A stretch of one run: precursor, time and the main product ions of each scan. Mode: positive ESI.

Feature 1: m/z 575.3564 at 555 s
85.0255 14 | 97.0285 15 | 109.0727 17
113.0572 18 | 161.0960 15 | 162.1008 15
205.0860 34 | 223.0918 14 | 225.1162 13
237.7845 13 | 251.0903 84 | 269.1004 13
291.0822 18 | 323.2506 16 | 349.1790 14
351.0992 15 | 352.1047 13 | 392.2761 13
403.2081 24 | 404.2123 21 | 463.2327 41
464.2312 13 | 515.3263 25 | 516.3515 16
519.3905 18 | 572.3796 19 | 573.4280 15
575.3528 100

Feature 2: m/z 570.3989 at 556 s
101.0689 10 | 143.0877 10 | 177.0881 10
180.0654 13 | 184.0719 17 | 184.1043 11
188.0796 10 | 189.0929 9 | 197.0914 9
205.0844 36 | 207.0771 9 | 223.0981 17
225.1055 9 | 233.0791 11 | 238.1021 11
242.1787 10 | 247.1223 9 | 249.1218 9
251.0919 100 | 252.0953 24 | 269.1016 31
286.1710 9 | 290.2543 10 | 309.1620 12
311.2962 12 | 340.1819 10 | 407.2372 16
426.3848 9

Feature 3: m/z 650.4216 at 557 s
101.0702 13 | 121.0634 16 | 137.1303 13
182.0770 16 | 193.1356 15 | 252.7791 13
264.2683 33 | 283.1275 16 | 284.1492 27
284.1804 13 | 305.1521 13 | 309.1829 14
334.1712 35 | 339.3098 14 | 340.3212 15
396.2730 45 | 438.2818 16 | 456.2970 38
457.2996 19 | 478.2769 26 | 479.2722 22
518.3491 15 | 568.4202 72 | 569.4245 30
590.3387 16 | 590.4042 79 | 591.4070 37
650.4236 100

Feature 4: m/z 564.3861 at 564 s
124.1315 15 | 139.0339 13 | 156.0648 12
163.0750 14 | 172.8352 12 | 176.1099 13
198.1140 14 | 236.1350 14 | 238.0664 13
239.0520 14 | 258.1298 52 | 280.1152 29
280.1973 12 | 350.1899 17 | 352.2483 19
353.4374 14 | 370.2565 45 | 371.2646 15
392.2394 67 | 449.2166 15 | 452.2663 20
465.3355 20 | 482.3825 53 | 483.3860 16
504.2490 19 | 504.3686 38 | 505.3588 31
564.3867 100

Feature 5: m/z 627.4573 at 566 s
101.0686 21 | 159.0776 13 | 205.0818 13
209.0836 12 | 210.0914 11 | 216.1384 25
233.0804 18 | 244.1355 48 | 248.1303 17
251.0907 38 | 252.0955 11 | 262.1434 28
263.1471 11 | 266.1384 100 | 267.1419 28
269.0997 21 | 272.1248 28 | 280.1575 32
284.1455 11 | 290.1377 46 | 306.1342 19
308.1506 100 | 309.1539 44 | 310.1588 11
325.1664 12 | 362.1989 11 | 364.2151 27
572.3988 11

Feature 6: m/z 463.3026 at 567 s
109.0582 12 | 110.0627 9 | 114.0910 9
135.1125 10 | 144.0738 9 | 149.0212 11
151.1936 7 | 179.0631 10 | 181.0503 9
182.0547 20 | 196.1102 11 | 235.1708 8
303.9621 11 | 306.1459 8 | 310.9995 10
318.9973 7 | 343.2390 9 | 346.1730 8
351.1789 16 | 352.1843 17 | 353.1876 8
368.3568 12 | 379.2520 8 | 401.1047 10
407.2475 11 | 460.3371 10 | 461.3249 8
463.3037 100

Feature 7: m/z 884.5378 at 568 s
81.0711 14 | 184.0722 22 | 199.0050 12
223.9411 12 | 283.0178 45 | 305.8994 12
305.9811 42 | 307.9903 17 | 343.2652 17
381.1517 14 | 441.3441 14 | 444.2303 13
463.3184 17 | 528.2974 16 | 549.3535 14
551.3569 17 | 585.3656 12 | 604.5349 13
604.6486 12 | 605.5475 19 | 606.5561 13
621.3154 12 | 627.5341 14 | 628.5253 15
734.4146 18 | 825.6439 13 | 882.4879 13
884.5361 100

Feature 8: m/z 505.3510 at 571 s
126.0816 7 | 135.0803 7 | 135.1103 7
137.0559 8 | 167.8594 8 | 169.1082 7
177.0923 7 | 217.1310 6 | 223.1534 6
224.0987 11 | 225.0968 7 | 263.0982 8
264.1104 7 | 279.0857 9 | 281.1019 13
391.2091 14 | 392.2138 7 | 392.2450 9
393.2287 20 | 393.2968 6 | 394.2315 10
397.2132 6 | 477.3106 8 | 484.4462 7
486.4083 7 | 503.3327 28 | 503.3972 6
505.3530 100

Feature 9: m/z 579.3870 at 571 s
81.0664 13 | 81.9559 13 | 101.0739 13
139.0435 12 | 151.0765 12 | 169.0798 12
173.0550 14 | 200.1423 14 | 219.1391 17
225.1116 12 | 229.1169 17 | 238.1077 43
239.1126 22 | 253.1176 16 | 265.1031 12
275.1259 17 | 302.1354 14 | 312.1157 14
320.1451 36 | 364.2029 12 | 372.1055 12
465.2498 40 | 467.2557 18 | 468.2642 12
501.3614 13 | 517.3996 13 | 577.3713 35
579.3857 100

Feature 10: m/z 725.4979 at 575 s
101.0673 18 | 184.0736 19 | 260.1625 19
277.1547 18 | 300.1614 20 | 306.1710 25
307.1710 11 | 318.1709 22 | 324.1812 18
328.1537 17 | 337.2724 12 | 339.2883 9
346.1668 100 | 347.1716 24 | 364.1762 30
365.1802 11 | 366.1903 24 | 367.1920 12
374.2297 13 | 379.2239 11 | 389.2746 9
402.2292 10 | 420.2365 28 | 421.2456 11
467.3193 10 | 476.3010 19 | 670.4241 9
685.4388 22

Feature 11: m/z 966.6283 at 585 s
104.1043 5 | 110.0715 5 | 148.8393 5
165.1301 5 | 178.1253 5 | 202.8934 5
219.1046 11 | 236.8749 5 | 259.1695 100
260.1734 22 | 261.1689 5 | 267.1168 5
275.1695 5 | 293.1740 5 | 323.1862 5
453.4143 5 | 472.2468 6 | 517.3538 10
530.3106 5 | 635.3275 5 | 653.3860 6
679.3441 5 | 725.3505 8 | 781.4156 6
782.5806 5 | 802.4601 5 | 819.4664 5
964.5670 6

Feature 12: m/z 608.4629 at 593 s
87.0595 15 | 170.2034 13 | 189.1300 21
190.1209 21 | 217.1201 37 | 230.1169 29
235.1343 30 | 248.1241 23 | 252.2707 13
258.1483 34 | 264.2702 16 | 265.2784 24
266.1356 17 | 267.1411 18 | 276.1583 61
277.1604 26 | 294.1678 19 | 304.1635 14
322.1621 17 | 336.1845 36 | 337.1887 15
364.1806 24 | 434.2872 75 | 435.2947 33
448.3029 18 | 476.2992 16 | 494.3092 16
606.4332 100

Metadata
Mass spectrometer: maXis
Sample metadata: run type: blank
Project: 3D WinCF Tubes
Repository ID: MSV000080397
